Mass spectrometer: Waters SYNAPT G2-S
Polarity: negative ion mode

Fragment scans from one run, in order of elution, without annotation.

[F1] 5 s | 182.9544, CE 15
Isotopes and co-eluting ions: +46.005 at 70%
vs (> 60 %): 148.8993 | s (25–60 %): 76.9716 | m (5–25 %): 118.9371, 119.9642, 136.9501, 140.9425, 140.9644, 149.1655, 149.9034, 156.9543, 166.9091, 168.8621

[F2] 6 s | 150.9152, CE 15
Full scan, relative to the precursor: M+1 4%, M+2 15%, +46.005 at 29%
vs (> 60 %): 118.9386, 148.9046 | m (5–25 %): 108.9870, 148.8975

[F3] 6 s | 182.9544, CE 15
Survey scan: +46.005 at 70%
vs (> 60 %): 148.8999 | s (25–60 %): 134.9595, 137.9908, 148.9133, 166.9111 | m (5–25 %): 102.0715, 120.9534, 138.9411, 146.9045, 150.8965, 162.9475, 164.9433, 166.8666

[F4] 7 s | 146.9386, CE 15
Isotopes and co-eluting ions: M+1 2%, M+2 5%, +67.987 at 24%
vs (> 60 %): 121.1109, 132.9032, 134.9567 | s (25–60 %): 57.9237, 74.9088, 77.0174, 88.0766, 90.9647, 130.8281 | m (5–25 %): 84.9160

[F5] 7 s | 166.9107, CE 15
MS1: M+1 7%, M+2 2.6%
vs (> 60 %): 148.9004 | m (5–25 %): 76.9751, 147.8906, 149.9030, 150.8961, 151.0760

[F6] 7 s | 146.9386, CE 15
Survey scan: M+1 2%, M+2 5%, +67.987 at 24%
vs (> 60 %): 116.2360

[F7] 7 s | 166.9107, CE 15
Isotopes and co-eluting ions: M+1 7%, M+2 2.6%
vs (> 60 %): 148.9007 | m (5–25 %): 152.9661

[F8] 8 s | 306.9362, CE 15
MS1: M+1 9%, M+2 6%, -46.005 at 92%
vs (> 60 %): 178.9045, 196.9152, 214.9253 | s (25–60 %): 150.9167, 174.8795, 197.9161, 218.8689, 242.9229, 260.9290 | m (5–25 %): 128.8730, 130.8880, 132.9063, 146.9367, 148.9021, 155.0857, 179.9055, 180.9213, 194.9075, 198.9128, 198.9314, 202.8582, 208.8726, 214.9320, 214.9512, 215.8602, 215.9257, 216.9247, 217.9944, 220.0180, 224.9127, 259.9720, 262.8560, 262.9760, 271.8455, 271.9352, 272.9321

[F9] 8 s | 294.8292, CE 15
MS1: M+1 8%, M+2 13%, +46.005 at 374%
vs (> 60 %): 132.9174, 185.8661, 229.8679 | s (25–60 %): 86.9762, 106.9922, 117.9202, 132.9048, 148.9025, 175.9944, 190.9244, 194.9209, 201.9640, 206.8438, 206.9720, 210.8661, 218.9079, 252.0426 | m (5–25 %): 176.8574, 201.8734, 205.9731, 221.9710, 232.8512, 252.9175

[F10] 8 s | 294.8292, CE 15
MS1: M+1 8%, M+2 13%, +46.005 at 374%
vs (> 60 %): 194.0093, 234.9119, 278.8710 | s (25–60 %): 120.9528, 125.8482, 132.9174, 151.0283, 162.0167, 179.8730, 202.8287, 202.9966, 204.9577, 207.0127, 234.8497, 252.9768, 254.9009, 258.9705, 261.8420, 281.0412 | m (5–25 %): 125.8701, 134.9133, 140.9403, 141.8829, 156.9577, 160.9032, 184.8772, 206.9185, 213.8663, 278.8994

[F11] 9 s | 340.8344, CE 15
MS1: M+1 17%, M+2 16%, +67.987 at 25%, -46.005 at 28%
vs (> 60 %): 206.8505 | s (25–60 %): 204.8329 | m (5–25 %): 130.9536, 132.9041, 134.9185, 141.1104, 146.9006, 148.8989, 149.9002, 150.9136, 190.8575, 207.1870, 207.8509, 208.8623, 208.9429, 209.8126, 214.8745, 220.8313, 222.8415, 226.8730, 228.8674, 228.8923, 228.8990, 236.8439, 244.8830, 249.0096, 250.8206, 250.8374, 252.8293, 276.8883, 279.8925, 280.7971, 282.8098, 290.7631, 294.8369, 322.6983

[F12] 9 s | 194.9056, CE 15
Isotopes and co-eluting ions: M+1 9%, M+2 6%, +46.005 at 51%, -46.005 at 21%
vs (> 60 %): 152.9041 | s (25–60 %): 132.9048, 132.9501, 148.8999, 150.9145 | m (5–25 %): 150.9079

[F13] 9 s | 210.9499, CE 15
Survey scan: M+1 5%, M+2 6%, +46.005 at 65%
vs (> 60 %): 132.9050, 148.9004 | s (25–60 %): 150.9163, 178.9073, 196.9196 | m (5–25 %): 75.0137, 92.0244, 145.8966, 146.9191, 148.9373, 192.9581, 194.9340, 194.9687

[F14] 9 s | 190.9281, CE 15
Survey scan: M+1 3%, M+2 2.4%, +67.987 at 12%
vs (> 60 %): 102.9502, 132.9041 | s (25–60 %): 100.9580, 150.9156 | m (5–25 %): 101.0869, 118.9753

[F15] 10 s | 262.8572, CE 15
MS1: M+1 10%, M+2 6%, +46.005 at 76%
vs (> 60 %): 78.9573, 158.8786, 179.9046, 203.9801, 208.8651, 218.0071 | s (25–60 %): 114.0378, 132.9071, 136.9393, 143.9691, 147.8908, 151.9082, 175.9393, 196.8946, 198.8567, 198.9164, 202.9462, 219.0297, 226.8760 | m (5–25 %): 154.9479

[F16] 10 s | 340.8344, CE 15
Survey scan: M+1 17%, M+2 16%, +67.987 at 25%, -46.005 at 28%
vs (> 60 %): 206.8494 | s (25–60 %): 148.9013, 250.8448 | m (5–25 %): 74.9924, 132.9050, 132.9408, 138.9105, 150.9168, 152.9073, 161.9081, 171.1785, 175.8702, 190.8552, 198.9199, 204.8356, 207.8477, 208.8334, 208.8420, 208.8752, 228.8903, 231.9689, 232.9213, 250.8379, 251.0187, 251.8326, 272.9276, 280.7979, 283.3443, 296.0130, 298.8219, 320.3542 | w (≤ 5 %): 188.8408, 222.8476, 234.8469, 271.9244, 280.9716

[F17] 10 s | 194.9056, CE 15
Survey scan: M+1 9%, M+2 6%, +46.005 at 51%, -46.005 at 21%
vs (> 60 %): 131.9914, 135.8917, 148.9345 | s (25–60 %): 132.9052, 149.8987, 150.9142, 152.9048

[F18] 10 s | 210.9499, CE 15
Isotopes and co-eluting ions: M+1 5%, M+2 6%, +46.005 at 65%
vs (> 60 %): 150.9132 | s (25–60 %): 132.9052, 148.8973, 179.9140 | m (5–25 %): 146.9072, 147.8932, 149.8994, 178.9073, 194.9392, 196.9130

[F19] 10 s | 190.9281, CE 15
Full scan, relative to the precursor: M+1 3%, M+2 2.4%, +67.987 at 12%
vs (> 60 %): 156.2030 | s (25–60 %): 118.9374

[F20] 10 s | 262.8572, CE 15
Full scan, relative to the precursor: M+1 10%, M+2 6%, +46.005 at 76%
vs (> 60 %): 78.9612, 128.8730, 152.9041, 191.9128, 220.9385 | s (25–60 %): 118.9652, 148.8973, 152.8959, 159.8773, 173.0397, 173.8951, 175.0012, 219.0062, 223.0709, 226.8766, 247.0571, 247.9826

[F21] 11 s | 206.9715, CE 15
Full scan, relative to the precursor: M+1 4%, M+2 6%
vs (> 60 %): 75.0044, 118.9927, 148.9532, 160.9666 | s (25–60 %): 118.9893, 148.9203, 162.9838, 166.9847

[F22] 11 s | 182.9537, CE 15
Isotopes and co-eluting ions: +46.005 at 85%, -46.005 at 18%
vs (> 60 %): 118.9380, 136.9473, 156.9587 | s (25–60 %): 94.9798, 148.8997, 166.9071 | m (5–25 %): 120.9523, 138.9633, 149.8846, 149.9019, 165.0041, 165.9032, 168.9118

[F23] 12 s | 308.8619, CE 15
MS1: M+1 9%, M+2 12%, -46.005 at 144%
vs (> 60 %): 102.9493, 174.8788 | s (25–60 %): 120.9931, 132.9053, 146.9221, 146.9378, 150.9157, 206.8518, 214.9277, 218.8680, 236.0165, 250.8412, 264.0216 | m (5–25 %): 130.8854, 130.9111, 132.8999, 136.9655, 146.9064, 148.8999, 158.9800, 158.9967, 172.8578, 177.0401, 178.9041, 178.9974, 180.9036, 196.9174, 198.9147, 204.8517, 209.0528, 216.7964, 216.8855, 218.8344, 226.8726, 226.9230, 244.9149

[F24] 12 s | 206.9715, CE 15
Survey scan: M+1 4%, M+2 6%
vs (> 60 %): 118.9919, 120.9558, 164.1414, 191.9022 | s (25–60 %): 162.9817, 192.9584 | m (5–25 %): 162.9863

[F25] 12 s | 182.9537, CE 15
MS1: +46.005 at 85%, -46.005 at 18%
vs (> 60 %): 148.9011 | m (5–25 %): 120.9445, 136.9496, 146.9076

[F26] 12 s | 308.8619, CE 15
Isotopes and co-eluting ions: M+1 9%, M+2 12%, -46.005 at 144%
vs (> 60 %): 120.9561, 130.8878, 148.8999, 150.9153, 174.8799, 264.0151 | s (25–60 %): 74.9541, 102.9487, 128.8718, 132.9040, 153.9603, 196.9283, 200.8595, 203.9911, 206.8490, 218.8764, 240.8470, 250.8401, 251.0169, 261.9359, 292.7572 | m (5–25 %): 102.9345, 118.9412, 118.9773, 146.9360, 146.9425, 174.0190, 191.0165, 196.8946, 216.9273, 217.8653, 222.9991, 243.8753, 244.9211, 272.9311, 294.0378

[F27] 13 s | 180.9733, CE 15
vs (> 60 %): 87.8674, 92.9934, 148.8973 | s (25–60 %): 50.9969, 77.9727, 138.9627, 166.8640, 166.9091, 168.8711 | m (5–25 %): 77.9990, 78.9310, 79.0272, 87.8965, 91.9007, 136.9497, 138.9449

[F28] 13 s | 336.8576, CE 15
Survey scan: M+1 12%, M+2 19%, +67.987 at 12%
vs (> 60 %): 102.9479, 146.9380 | s (25–60 %): 103.9510, 149.0760, 206.8507, 250.8413 | m (5–25 %): 100.9318, 131.8985, 132.9048, 162.9266, 174.8738, 175.8813, 190.9277, 196.0412, 202.8723, 204.8305, 204.8544, 209.8501, 210.8682, 210.9044, 218.7925, 219.0253, 224.9267, 228.8933, 232.8688, 247.8483, 248.8452, 252.8892, 252.9256, 259.1005, 268.8515, 270.9281, 274.8792, 291.0105, 293.8354, 304.2759

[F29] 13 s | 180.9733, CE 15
vs (> 60 %): 136.9852, 148.8999 | s (25–60 %): 94.9798, 136.9479, 136.9524 | m (5–25 %): 137.9601, 165.9023

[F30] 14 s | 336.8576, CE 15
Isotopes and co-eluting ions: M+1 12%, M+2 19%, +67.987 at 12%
vs (> 60 %): 299.9335 | s (25–60 %): 102.9499, 299.8054, 299.8531, 300.9498 | m (5–25 %): 146.9393, 148.8992, 150.9220, 196.9291, 204.8361, 204.8574, 206.8477, 210.9258, 250.8382, 291.8359, 300.0039, 300.2976, 300.3734, 301.0082, 301.7960 | w (≤ 5 %): 100.9338, 103.9475, 146.9058, 158.8692, 159.9460, 164.9321, 218.8539, 220.8290, 220.8800, 234.8445, 243.8866, 290.8299, 300.8663, 301.3669, 301.7482, 310.8606

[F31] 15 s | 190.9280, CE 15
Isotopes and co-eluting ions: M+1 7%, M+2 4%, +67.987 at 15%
vs (> 60 %): 64.0809, 102.9491, 104.9955 | s (25–60 %): 144.8674

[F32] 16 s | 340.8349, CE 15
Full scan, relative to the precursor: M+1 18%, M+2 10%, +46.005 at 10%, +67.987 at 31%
vs (> 60 %): 206.8514 | s (25–60 %): 150.9152, 203.0385 | m (5–25 %): 102.9519, 126.8565, 132.9395, 148.8999, 150.0090, 152.9062, 173.9329, 184.9556, 199.9576, 204.8368, 205.8328, 205.8568, 207.8708, 211.8914, 224.8581, 227.8911, 229.8651, 234.0243, 242.0361, 250.8412, 251.0151, 251.0205, 253.9184, 253.9279, 254.8452, 262.8622, 267.0608, 272.8831, 280.0505, 280.7970, 294.8290, 313.0227, 324.0293

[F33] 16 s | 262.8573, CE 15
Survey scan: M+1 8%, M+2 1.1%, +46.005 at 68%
vs (> 60 %): 152.9058, 208.8667 | s (25–60 %): 116.9294, 152.9827, 156.0221, 162.9661, 164.9797, 171.8694 | m (5–25 %): 120.9352, 147.8506, 148.8985, 150.0142, 244.9817

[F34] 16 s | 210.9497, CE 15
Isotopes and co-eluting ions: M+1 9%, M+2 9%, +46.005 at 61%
vs (> 60 %): 148.8997, 150.9143, 178.9052 | s (25–60 %): 130.9109, 191.0333, 196.9189 | m (5–25 %): 118.9635, 133.9055, 136.9756, 194.0311

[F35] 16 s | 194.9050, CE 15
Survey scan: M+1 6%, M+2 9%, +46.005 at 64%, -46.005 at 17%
vs (> 60 %): 152.8926 | s (25–60 %): 94.9818, 104.9508, 123.9836, 152.9077, 162.9140, 176.9253 | m (5–25 %): 78.9587, 132.9068, 133.1512, 150.8992

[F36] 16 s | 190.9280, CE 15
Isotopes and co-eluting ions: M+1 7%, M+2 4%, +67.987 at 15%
vs (> 60 %): 102.9491 | s (25–60 %): 93.0459, 145.0067 | m (5–25 %): 128.5503

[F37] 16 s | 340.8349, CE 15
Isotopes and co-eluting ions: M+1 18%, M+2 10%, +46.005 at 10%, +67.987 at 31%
vs (> 60 %): 206.8519, 208.8658 | s (25–60 %): 148.8988, 150.9154, 190.8577, 208.8409, 218.8715, 250.8394, 283.9659, 294.8284 | m (5–25 %): 132.9059, 132.9374, 148.9103, 149.8992, 166.9118, 198.9189, 199.0037, 204.8344, 204.9543, 206.8446, 207.8453, 208.8729, 210.8742, 218.8299, 226.8783, 247.8584, 251.0105, 266.8312, 269.8308, 280.7953, 280.8029, 302.0123, 307.9723, 317.3724, 324.8678, 325.0335

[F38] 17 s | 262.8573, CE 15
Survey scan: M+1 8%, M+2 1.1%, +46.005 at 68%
vs (> 60 %): 120.9906, 152.9039, 173.8705, 180.9035, 208.8633, 228.8258, 232.7952 | s (25–60 %): 136.9874, 144.8698, 174.8794, 200.9662, 226.8773

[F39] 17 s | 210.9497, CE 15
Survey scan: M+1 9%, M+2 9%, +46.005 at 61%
vs (> 60 %): 132.9048 | s (25–60 %): 120.9533, 150.9119, 150.9313, 178.9042 | m (5–25 %): 146.9191, 147.9621, 148.8996

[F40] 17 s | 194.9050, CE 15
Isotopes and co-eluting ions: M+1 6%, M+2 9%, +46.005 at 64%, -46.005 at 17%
vs (> 60 %): 152.9037 | s (25–60 %): 151.9076 | m (5–25 %): 148.9051
